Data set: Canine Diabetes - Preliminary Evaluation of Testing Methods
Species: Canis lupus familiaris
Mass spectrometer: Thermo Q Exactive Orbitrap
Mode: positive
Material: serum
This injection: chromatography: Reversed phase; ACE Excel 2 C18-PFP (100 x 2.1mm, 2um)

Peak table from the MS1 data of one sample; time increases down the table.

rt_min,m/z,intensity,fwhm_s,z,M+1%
0.65,532.8935,2.8e5,2,-,-
0.65,601.3824,2.8e5,2,-,-
0.65,786.8235,2.7e5,1,-,-
0.65,854.8120,2.2e5,1,-,-
0.65,805.3451,2.2e5,1,-,-
0.65,846.8243,1.9e5,1,-,-
0.65,880.8177,1.8e5,1,-,-
0.65,125.0318,1.8e5,5,-,-
0.66,83.0215,9.2e5,5,-,-
0.66,872.8313,6.2e5,2,1,16
0.66,514.8740,6.0e5,2,-,-
0.66,582.8605,4.2e5,2,-,-
0.66,650.8486,3.6e5,1,-,-
0.66,703.3638,3.5e5,1,-,-
0.66,669.3704,3.4e5,2,2,48
0.66,642.8617,3.3e5,2,-,-
0.66,718.8359,3.1e5,1,-,-
0.66,771.3517,3.0e5,2,2,136
0.66,151.0726,2.8e5,5,-,-
0.66,635.3765,2.7e5,2,-,-
0.66,258.8992,2.5e5,2,-,-
0.66,737.3584,2.2e5,2,-,-
0.66,139.0363,2.1e5,5,-,-
0.66,160.9677,6.1e5,3,-,-
0.66,92.9808,3.3e5,4,-,-
0.66,153.0518,2.7e5,5,-,-
0.66,108.9486,2.1e5,2,-,-
0.66,167.0673,2.0e5,5,-,-
0.66,176.9352,1.7e5,2,-,-
0.66,760.8203,1.2e6,1,-,-
0.66,828.8083,9.8e5,1,-,-
0.66,896.7953,7.4e5,1,-,-
0.66,694.8301,5.9e5,1,-,-
0.66,629.8602,5.6e5,1,-,-
0.66,697.8481,5.0e5,1,-,-
0.66,595.8667,4.3e5,1,-,-
0.66,96.0418,2.2e5,5,-,-
0.66,110.0211,2.1e5,5,-,-
0.66,132.9871,2.1e5,5,-,-
0.66,179.1035,1.8e5,5,-,-
0.66,123.0414,1.8e5,5,-,-
0.67,682.8048,1.0e6,1,-,-
0.67,558.8555,8.0e5,1,-,-
0.67,684.8011,7.2e5,1,-,-
0.67,626.8434,5.8e5,1,-,-
0.67,436.8575,5.0e5,1,-,-
0.67,504.8456,2.2e5,1,-,-
0.67,614.8167,1.1e6,1,-,-
0.67,604.7880,8.9e5,1,-,-
0.67,606.7853,8.8e5,1,-,-
0.67,548.8269,8.8e5,1,-,-
0.67,616.8143,7.7e5,1,-,-
0.67,368.8703,7.5e5,1,-,-
0.67,672.7753,6.6e5,1,-,-
0.67,674.7722,6.3e5,1,-,-
0.67,300.8832,6.1e5,2,-,-
0.67,742.7591,4.5e5,1,-,-
0.67,740.7630,4.1e5,1,-,-
0.67,800.7175,3.3e5,1,-,-
0.67,370.8679,2.9e5,1,-,-
0.67,608.7834,2.5e5,1,-,-
0.67,302.8800,2.5e5,2,-,-
0.67,482.8363,2.2e5,1,-,-
0.67,494.8159,1.8e5,1,-,-
0.67,536.8009,1.2e6,1,-,-
0.67,538.7980,1.0e6,1,-,-
0.67,177.0606,9.9e5,1,-,-
0.67,155.0787,8.6e5,1,-,-
0.67,596.7566,8.5e5,2,-,-
0.67,327.0506,6.5e5,4,-,-
0.67,259.0636,6.2e5,4,-,-
0.67,594.7594,5.8e5,1,-,-
0.67,664.7435,5.5e5,1,-,-
0.67,346.8617,5.1e5,2,-,-
0.67,662.7473,4.7e5,1,-,-
0.67,732.7309,4.6e5,1,-,-
0.67,722.7037,4.5e5,1,-,-
0.67,426.8289,4.1e5,2,-,-
0.67,414.8492,3.6e5,1,-,-
0.67,790.6905,3.3e5,1,-,-
0.67,540.7956,3.3e5,1,-,-
0.67,730.7352,3.1e5,1,-,-
0.67,428.8259,3.0e5,2,-,-
0.67,724.6993,2.6e5,1,-,-
0.67,666.7415,2.5e5,1,-,-
0.67,848.6477,2.1e5,1,-,-
0.67,792.6855,2.0e5,1,-,-
0.67,734.7277,2.0e5,1,-,-
0.67,220.9234,1.8e5,2,-,-
0.67,788.6931,1.7e5,1,-,-
0.68,528.7693,1.1e6,2,-,-
0.68,404.8203,1.0e6,2,-,-
0.68,526.7721,8.2e5,2,-,-
0.68,654.7148,6.1e5,2,-,-
0.68,584.7306,6.0e5,2,-,-
0.68,530.7664,5.7e5,2,-,-
0.68,472.8079,4.9e5,2,-,-
0.68,712.6747,3.8e5,2,-,-
0.68,598.7541,3.7e5,1,-,-
0.68,209.0897,2.9e5,3,-,-
0.68,652.7182,2.8e5,2,-,-
0.68,780.6611,2.7e5,1,-,-
0.68,782.6575,2.3e5,1,-,-
0.68,203.2224,2.2e5,5,-,-
0.68,720.7084,2.0e5,1,-,-
0.68,840.6147,1.7e5,1,-,-
0.68,518.7405,1.3e6,2,-,-
0.68,336.8329,1.2e6,2,-,-
0.68,462.7789,8.7e5,2,-,-
0.68,586.7279,8.6e5,2,-,-
0.68,520.7376,7.5e5,2,-,-
0.68,576.6989,7.5e5,2,-,-
0.68,278.8744,7.4e5,2,-,-
0.68,516.7434,7.1e5,2,-,-
0.68,578.6962,6.7e5,2,-,-
0.68,588.7248,5.0e5,2,-,-
0.68,646.6831,4.3e5,2,-,-
0.68,702.6462,4.0e5,2,-,-
0.68,714.6715,3.3e5,2,-,-
0.68,656.7125,3.3e5,2,-,-
0.68,772.6280,2.5e5,2,-,-
0.68,710.6786,2.5e5,1,-,-
0.68,642.6895,2.4e5,2,-,-
0.68,770.6339,2.2e5,2,-,-
0.68,830.5872,2.1e5,2,-,-
0.68,484.7878,2.0e5,2,-,-
0.68,648.6808,1.8e5,2,-,-
0.68,185.0682,1.7e5,2,-,-
0.68,590.7218,1.7e5,2,-,-
0.68,380.7685,1.2e6,2,-,-
0.68,384.7626,1.1e6,2,-,-
0.68,448.7560,9.9e5,2,-,-
0.68,440.7242,9.6e5,2,-,-
0.68,438.7271,5.6e5,2,-,-
0.68,644.6862,5.3e5,2,-,-
0.68,506.7147,4.9e5,2,-,-
0.68,568.6672,4.5e5,2,-,-
0.68,574.7015,4.1e5,2,-,-
0.68,636.6540,3.8e5,2,-,-
0.68,476.7560,3.6e5,2,-,-
0.68,454.7468,3.3e5,2,-,-
0.68,512.7054,3.0e5,2,-,-
0.68,570.6637,2.9e5,2,-,-
0.68,624.6279,2.8e5,1,-,-
0.68,762.6004,2.7e5,2,-,-
0.68,580.6919,2.6e5,2,-,-
0.68,534.7146,2.5e5,2,-,-
0.68,522.7341,2.3e5,2,-,-
0.68,694.6113,2.3e5,2,-,-
0.68,692.6162,2.3e5,2,-,-
0.68,502.6769,2.2e5,2,-,-
0.68,760.6047,2.2e5,2,-,-
0.68,626.6255,2.2e5,2,-,-
0.68,464.7763,2.1e5,2,-,-
0.68,638.6512,1.9e5,2,-,-
0.68,820.5600,1.7e5,1,-,-
0.68,752.5704,1.6e5,2,-,-
0.68,452.7500,1.0e6,2,-,-
0.68,508.7118,8.8e5,2,-,-
0.68,442.7213,7.3e5,2,-,-
0.68,510.7088,6.9e5,2,-,-
0.68,566.6701,4.8e5,2,-,-
0.68,500.6801,4.5e5,2,-,-
0.68,386.7598,3.8e5,2,-,-
0.68,328.8011,3.4e5,2,-,-
0.68,704.6421,3.2e5,2,-,-
0.68,444.7184,2.9e5,2,-,-
0.68,524.6856,2.2e5,2,-,-
0.68,564.6726,2.0e5,2,-,-
0.68,594.6707,1.8e5,1,-,-
0.68,202.8558,1.6e5,2,-,-
0.69,282.8227,1.2e6,2,-,-
0.69,350.8098,9.5e5,2,-,-
0.69,348.8127,8.8e5,2,-,-
0.69,408.7683,7.6e5,2,-,-
0.69,122.9243,6.7e5,2,-,-
0.69,406.7714,5.8e5,2,-,-
0.69,418.7972,5.2e5,2,-,-
0.69,634.6575,4.0e5,2,-,-
0.69,396.7884,3.7e5,2,-,-
0.69,474.7590,3.0e5,2,-,-
0.69,544.7432,2.7e5,2,-,-
0.69,468.7243,2.6e5,2,-,-
0.69,464.7299,2.4e5,2,-,-
0.69,592.6729,2.4e5,1,-,-
0.69,270.8428,2.4e5,2,-,-
0.69,532.7167,2.1e5,1,-,-
0.69,166.9061,2.1e5,2,-,-
0.69,536.7123,2.0e5,2,-,-
0.69,602.7012,1.9e5,2,-,-
0.69,294.8487,1.8e5,2,-,-
0.69,684.5832,1.8e5,1,-,-
0.69,290.8544,1.1e6,2,-,-
0.69,292.8514,7.7e5,2,-,-
0.69,114.8928,7.7e5,2,-,-
0.69,154.8800,7.4e5,2,-,-
0.69,358.8416,7.4e5,2,-,-
0.69,340.7812,7.3e5,2,-,-
0.69,164.9089,5.9e5,2,-,-
0.69,416.8001,5.9e5,2,-,-
0.69,338.7840,5.7e5,2,-,-
0.69,226.8616,5.4e5,2,-,-
0.69,360.8386,5.0e5,2,-,-
0.69,336.0144,4.7e5,1,-,-
0.69,466.7275,4.1e5,2,-,-
0.69,238.8410,3.1e5,2,-,-
0.69,205.0919,2.5e5,1,-,-
0.69,420.7942,2.3e5,2,-,-
0.69,135.9770,2.3e5,2,-,-
0.69,486.7851,2.2e5,2,-,-
0.69,254.0427,2.1e5,1,-,-
0.69,100.9168,2.1e5,2,-,-
0.69,79.9897,2.1e5,3,-,-
0.69,284.0013,1.9e5,1,-,-
0.69,250.8672,1.7e5,1,-,-
0.69,192.0239,1.6e5,2,-,-
0.69,355.0565,7.7e5,1,-,-
0.69,214.0559,7.0e5,1,-,-
0.69,186.0555,6.5e5,1,-,-
0.69,268.0273,5.5e5,1,-,-
0.69,202.0682,4.5e5,1,-,-
0.69,255.9772,4.3e5,1,-,-
0.69,248.8700,3.8e5,2,-,-
0.69,183.1101,3.3e5,1,-,-
0.69,240.8382,2.3e5,1,-,-
0.69,285.9877,2.2e5,1,-,-
0.69,218.0420,2.0e5,1,-,-
0.69,282.0432,1.8e5,1,-,-
0.69,526.6836,1.8e5,2,-,-
0.70,179.0899,8.5e5,1,-,-
0.70,398.7395,4.9e5,2,-,-
0.70,237.9722,3.9e5,2,-,-
0.70,165.9874,3.6e5,2,-,-
0.70,165.0774,3.6e5,2,-,-
0.70,396.7430,3.0e5,2,-,-
0.70,192.9983,2.1e5,2,-,-
0.70,295.9309,2.0e5,1,-,-
0.70,138.0522,1.9e5,5,-,-
0.70,211.1411,1.3e6,1,-,-
0.70,142.9003,1.2e6,2,-,-
0.70,271.0394,6.6e5,1,-,-
0.70,156.8772,5.7e5,2,-,-
0.70,330.7521,5.6e5,1,-,-
0.70,498.6828,5.2e5,2,-,-
0.70,257.9984,3.9e5,1,-,-
0.70,556.6414,3.3e5,2,-,-
0.70,558.6386,2.8e5,2,-,-
0.70,185.0417,2.5e5,4,-,-
0.70,458.6960,2.4e5,2,-,-
0.70,276.7883,2.1e5,1,-,-
0.70,104.9922,1.7e5,1,-,-
0.70,370.7398,1.3e6,1,-,-
0.70,177.0243,1.2e6,2,-,-
0.70,76.0393,1.1e6,1,-,-
0.70,270.7968,1.1e6,2,-,-
0.70,260.8140,1.0e6,1,-,-
0.70,212.8386,9.7e5,2,-,-
0.70,214.8357,9.4e5,2,-,-
0.70,490.6509,9.4e5,1,-,-
0.70,274.7910,8.4e5,2,-,-
0.70,488.6542,8.4e5,1,-,-
0.70,434.6897,8.1e5,1,-,-
0.70,376.7310,7.4e5,1,-,-
0.70,388.7108,7.2e5,1,-,-
0.70,157.0735,7.0e5,1,-,-
0.70,428.6983,6.7e5,1,-,-
0.70,390.7075,6.6e5,1,-,-
0.70,116.0704,6.3e5,2,-,-
0.70,492.6482,5.4e5,1,-,-
0.70,345.8572,5.2e5,1,-,-
0.70,207.9713,4.8e5,1,-,-
0.70,446.6688,4.4e5,1,-,-
0.70,171.0165,4.3e5,1,-,-
0.70,448.6662,4.2e5,1,-,-
0.70,328.7553,4.1e5,1,-,-
0.70,328.9975,3.6e5,1,-,-
0.70,403.8162,3.1e5,1,-,-
0.70,158.0919,2.8e5,1,-,-
0.70,401.8192,2.6e5,1,-,-
0.70,112.0366,2.5e5,1,-,-
0.70,265.9302,2.1e5,1,-,-
0.70,323.8881,2.1e5,1,-,-
0.70,309.1649,2.1e5,1,-,-
0.70,209.9692,1.6e5,1,-,-
0.71,176.1153,1.2e6,2,-,-
0.71,227.9435,1.1e6,1,-,-
0.71,285.9018,1.0e6,1,-,-
0.71,494.8417,9.4e5,1,-,-
0.71,113.1072,7.9e5,1,-,-
0.71,287.8993,6.7e5,1,-,-
0.71,496.8393,5.8e5,1,-,-
0.71,492.8447,5.2e5,1,-,-
0.71,380.9213,4.9e5,1,-,-
0.71,343.8602,4.5e5,1,-,-
0.71,229.9405,4.5e5,1,-,-
0.71,180.0030,3.4e5,1,-,-
0.71,70.0649,3.3e5,2,-,-
0.71,259.0276,3.2e5,1,-,-
0.71,166.0695,3.0e5,2,-,-
0.71,339.9013,2.7e5,1,-,-
0.71,281.9429,2.5e5,1,-,-
0.71,334.9423,2.2e5,1,-,-
0.71,461.7752,2.1e5,1,-,-
0.71,255.0587,2.0e5,1,-,-
0.71,264.9727,2.0e5,1,-,-
0.71,125.0707,1.9e5,1,-,-
0.71,243.9174,1.7e5,1,-,-
0.71,221.9875,9.3e5,1,-,-
0.71,306.9563,8.7e5,1,-,-
0.71,308.9531,6.7e5,1,-,-
0.71,185.9595,6.4e5,2,-,-
0.71,250.9957,5.2e5,1,-,-
0.71,408.0066,5.1e5,1,-,-
0.71,366.9125,4.2e5,1,-,-
0.71,322.9622,4.1e5,1,-,-
0.71,364.9150,4.0e5,1,-,-
0.71,316.9843,3.8e5,1,-,-
0.71,499.0322,3.0e5,1,-,-
0.71,171.9810,2.3e5,2,-,-
0.71,424.8700,2.1e5,1,-,-
0.71,172.0575,2.0e5,1,-,-
0.71,482.8289,1.9e5,1,-,-
0.71,422.8739,1.7e5,1,-,-
0.71,350.0485,9.7e5,1,-,-
0.71,207.0134,8.2e5,2,-,-
0.71,338.0353,4.1e5,1,-,-
0.71,124.8971,3.2e5,1,-,-
0.71,429.0613,3.0e5,1,-,-
0.71,371.1021,2.6e5,1,-,-
0.71,246.0940,2.6e5,2,-,-
0.71,89.0345,1.9e5,1,-,-
0.72,150.0756,5.5e5,2,-,-
0.72,316.0542,5.3e5,1,-,-
0.72,244.0782,5.2e5,4,-,-
0.72,184.1080,3.4e5,1,-,-
0.72,337.1083,3.2e5,1,-,-
0.72,359.0901,2.9e5,1,-,-
0.72,100.0392,2.2e5,1,-,-
0.72,84.0803,1.9e5,2,-,-
0.72,215.0688,4.5e5,1,-,-
0.72,225.1205,4.2e5,1,-,-
0.72,129.0908,3.4e5,3,-,-
0.72,203.3540,2.4e5,1,-,-
0.72,125.0958,1.8e5,2,-,-
0.72,84.0441,1.2e6,3,-,-
0.72,205.0674,1.1e6,2,-,-
0.72,206.0600,3.2e5,2,-,-
0.72,134.0446,3.2e5,2,-,-
0.72,289.0911,2.4e5,2,-,-
0.72,205.1283,2.3e5,1,-,-
0.72,265.0680,1.8e5,1,-,-
0.73,101.0708,8.9e5,3,-,-
0.73,99.0439,8.2e5,2,-,-
0.73,114.0605,7.2e5,1,-,-
0.73,349.1209,6.4e5,2,-,-
0.73,206.1235,4.2e5,1,-,-
0.73,196.0012,3.7e5,2,-,-
0.73,168.0651,3.5e5,2,-,-
0.73,167.0212,3.4e5,2,-,-
0.73,221.0629,2.1e5,3,-,-
0.73,162.0756,1.8e5,2,-,-
0.73,88.0392,7.8e5,2,-,-
0.73,290.0745,5.8e5,2,-,-
0.73,96.0675,4.3e5,2,-,-
0.73,81.0443,2.6e5,1,-,-
0.73,186.0758,2.4e5,1,-,-
0.73,247.0590,2.4e5,2,-,-
0.73,86.0600,2.1e5,5,-,-
0.73,109.0283,1.1e6,2,-,-
0.73,342.1381,6.5e5,2,-,-
0.73,115.0387,4.2e5,2,-,-
0.73,87.0440,4.1e5,2,-,-
0.73,109.0758,2.7e5,1,-,-
0.73,81.0335,2.3e5,2,-,-
0.73,183.0855,2.2e5,1,-,-
0.73,113.0232,2.1e5,2,-,-
0.73,332.1442,2.0e5,1,-,-
0.73,111.0439,1.9e5,2,-,-
0.73,91.0388,1.9e5,1,-,-
0.73,129.0656,1.8e5,2,-,-
0.73,111.0802,1.7e5,2,-,-
0.74,204.0859,7.4e5,2,-,-
0.74,445.0850,1.8e5,2,-,-
0.74,300.1284,1.8e5,2,-,-
0.74,110.0211,6.6e5,2,-,-
0.74,357.1058,3.9e5,1,-,-
0.74,263.0724,3.4e5,2,-,-
0.74,186.0537,2.2e5,2,-,-
0.74,409.1114,1.9e5,1,-,-
0.74,343.1226,1.8e5,2,-,-
0.74,189.9930,9.6e5,2,-,-
0.74,320.0878,3.5e5,1,-,-
0.74,407.0743,3.4e5,2,-,-
0.74,229.0486,2.9e5,1,-,-
0.74,354.0824,1.9e5,3,-,-
0.74,263.0844,6.7e5,2,-,-
0.74,365.1045,2.2e5,5,-,-
0.74,579.1488,2.1e5,1,-,-
0.74,467.1433,1.8e5,1,-,-
0.75,468.1403,8.1e5,1,-,-
